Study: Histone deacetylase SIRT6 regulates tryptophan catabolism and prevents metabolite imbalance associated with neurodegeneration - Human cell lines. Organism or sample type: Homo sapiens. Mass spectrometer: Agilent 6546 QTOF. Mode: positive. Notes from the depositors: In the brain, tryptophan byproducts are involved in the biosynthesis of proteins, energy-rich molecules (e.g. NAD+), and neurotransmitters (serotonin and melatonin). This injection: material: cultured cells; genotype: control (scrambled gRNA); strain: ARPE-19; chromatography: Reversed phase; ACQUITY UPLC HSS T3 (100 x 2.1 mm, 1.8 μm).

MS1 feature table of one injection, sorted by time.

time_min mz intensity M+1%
6.86 859.605 2.9e4 -
6.89 679.639 1.2e5 -
6.89 792.744 1.1e5 -
6.89 863.174 6.0e4 -
6.89 594.810 5.6e4 -
6.89 594.685 5.5e4 -
6.89 951.091 5.0e4 -
6.89 793.078 4.9e4 -
6.89 840.090 4.5e4 84
6.89 951.292 3.6e4 -
6.89 720.365 3.6e4 -
6.89 863.029 3.4e4 -
6.89 720.222 3.1e4 -
6.89 720.079 2.9e4 -
6.89 720.508 2.8e4 -
6.89 755.402 2.4e4 -
6.91 778.653 9.9e4 -
6.91 593.905 8.4e4 -
6.91 863.317 8.1e4 -
6.91 620.695 6.8e4 -
6.91 729.375 6.5e4 -
6.91 729.231 6.3e4 -
6.91 593.703 5.8e4 -
6.91 778.940 5.5e4 -
6.91 706.910 5.4e4 -
6.91 850.602 5.1e4 -
6.91 850.769 5.1e4 -
6.91 785.925 4.9e4 -
6.91 917.245 4.9e4 -
6.91 742.130 4.8e4 -
6.91 711.646 4.4e4 -
6.91 916.746 4.1e4 128
6.91 755.528 4.1e4 -
6.91 713.643 4.0e4 -
6.91 711.790 3.5e4 -
6.91 996.503 3.0e4 -
6.91 839.923 3.0e4 149
6.91 999.098 2.6e4 -
6.93 908.093 1.6e5 83
6.93 709.222 1.4e5 -
6.93 709.365 1.3e5 -
6.93 549.176 1.3e5 -
6.93 827.257 1.2e5 83
6.93 907.926 1.2e5 135
6.93 709.507 1.1e5 -
6.93 549.844 1.1e5 -
6.93 992.106 1.0e5 -
6.93 827.090 9.8e4 132
6.93 778.509 9.4e4 -
6.93 709.079 8.5e4 -
6.93 778.796 8.4e4 -
6.93 728.044 7.9e4 98
6.93 620.820 7.6e4 -
6.93 778.367 7.2e4 -
6.93 594.105 6.9e4 -
6.93 988.979 6.7e4 -
6.93 786.211 6.6e4 -
6.93 786.069 6.5e4 -
6.93 916.911 6.2e4 57
6.93 907.759 6.0e4 90
6.93 620.945 5.8e4 -
6.93 620.570 5.3e4 -
6.93 786.354 5.3e4 -
6.93 832.750 5.0e4 -
6.93 713.929 4.9e4 -
6.93 997.104 4.6e4 -
6.93 826.923 4.3e4 -
6.93 711.502 4.1e4 -
6.93 713.786 4.0e4 -
6.93 832.917 4.0e4 -
6.93 996.703 4.0e4 -
6.93 727.877 4.0e4 205
6.93 708.936 3.8e4 -
6.93 829.919 3.7e4 102
6.93 995.901 3.4e4 -
6.93 997.304 3.4e4 -
6.93 786.498 3.3e4 -
6.93 995.702 3.3e4 -
6.93 829.751 3.2e4 143
6.93 779.081 3.1e4 -
6.93 711.362 3.0e4 -
6.93 833.085 2.9e4 -
6.93 996.102 2.8e4 -
6.93 714.361 2.6e4 -
6.93 917.580 1.8e4 -
6.95 672.139 1.1e5 93
6.95 672.029 9.4e4 128
6.95 755.654 8.6e4 -
6.95 624.325 5.9e4 -
6.95 671.917 5.8e4 193
6.95 624.185 5.3e4 -
6.95 873.653 4.6e4 -
6.95 873.853 3.7e4 -
6.95 671.805 3.2e4 -
6.95 714.216 3.0e4 -
6.95 833.252 2.5e4 -
6.95 907.614 2.4e4 -
6.97 200.035 6.2e4 -
6.97 836.921 4.9e4 55
6.97 837.089 4.8e4 -
6.97 717.648 4.4e4 -
6.97 909.187 4.3e4 -
6.97 909.330 4.1e4 -
6.97 837.255 3.6e4 -
6.97 717.791 3.3e4 -
6.97 909.044 2.6e4 -
6.97 716.081 2.5e4 -
6.97 286.175 2.3e4 -
6.99 758.033 1.5e5 17
6.99 757.658 1.4e5 86
6.99 757.530 9.0e4 54
6.99 868.745 8.3e4 -
6.99 868.603 6.9e4 -
6.99 758.408 6.6e4 66
6.99 872.177 6.0e4 -
6.99 909.616 5.3e4 -
6.99 872.034 5.2e4 -
6.99 909.474 5.2e4 -
6.99 872.320 5.2e4 -
6.99 909.760 4.7e4 -
6.99 716.369 4.5e4 -
6.99 848.295 4.0e4 -
6.99 909.904 3.6e4 -
6.99 830.456 3.4e4 -
6.99 910.046 3.4e4 -
6.99 830.313 3.4e4 -
6.99 969.479 3.3e4 -
6.99 716.513 3.3e4 -
6.99 968.363 2.9e4 115
6.99 716.656 2.8e4 -
6.99 883.599 2.5e4 -
6.99 834.920 2.3e4 139
6.99 754.040 2.3e4 -
6.99 754.264 2.2e4 -
6.99 754.152 2.1e4 -
6.99 912.468 1.9e4 -
7.01 421.226 1.3e5 -
7.01 868.888 1.2e5 -
7.01 421.477 1.1e5 -
7.01 868.180 7.0e4 -
7.01 758.773 7.0e4 51
7.01 876.323 5.0e4 -
7.01 872.463 4.9e4 -
7.01 876.179 4.8e4 -
7.01 759.286 4.7e4 75
7.01 872.606 4.6e4 -
7.01 871.891 4.5e4 -
7.01 848.169 4.2e4 -
7.01 848.042 3.9e4 79
7.01 848.422 3.6e4 -
7.01 871.748 3.4e4 -
7.01 968.531 3.3e4 104
7.01 876.751 3.3e4 -
7.01 969.335 3.2e4 -
7.01 716.226 3.2e4 -
7.01 912.609 3.0e4 -
7.01 835.089 3.0e4 140
7.01 288.191 2.7e4 -
7.03 913.186 1.4e5 59
7.03 759.167 1.1e5 -
7.03 913.042 1.0e5 -
7.03 758.969 9.0e4 -
7.03 912.899 8.4e4 -
7.03 948.460 7.2e4 74
7.03 327.201 6.8e4 -
7.03 365.156 6.7e4 -
7.03 759.370 6.4e4 -
7.03 845.173 6.2e4 -
7.03 845.029 5.3e4 -
7.03 948.210 5.1e4 152
7.03 876.466 4.8e4 -
7.03 876.036 4.7e4 -
7.03 799.163 4.5e4 132
7.03 844.886 4.3e4 -
7.03 985.532 4.3e4 144
7.03 844.743 4.3e4 74
7.03 759.570 4.1e4 76
7.03 759.661 3.8e4 54
7.03 845.600 3.6e4 -
7.03 876.609 3.5e4 -
7.03 799.038 3.5e4 80
7.03 175.034 2.9e4 -
7.03 985.364 2.8e4 209
7.03 844.597 2.7e4 -
7.03 798.913 2.3e4 -
7.03 853.431 1.8e4 -
7.03 710.929 1.8e4 -
7.05 913.759 1.7e5 13
7.05 913.902 1.3e5 -
7.05 760.780 1.1e5 -
7.05 914.045 1.0e5 -
7.05 293.149 1.0e5 -
7.05 295.128 8.0e4 -
7.05 515.217 7.4e4 -
7.05 799.414 6.6e4 54
7.05 799.540 6.4e4 -
7.05 760.654 5.9e4 -
7.05 799.290 5.8e4 82
7.05 845.315 5.1e4 -
7.05 845.456 4.5e4 -
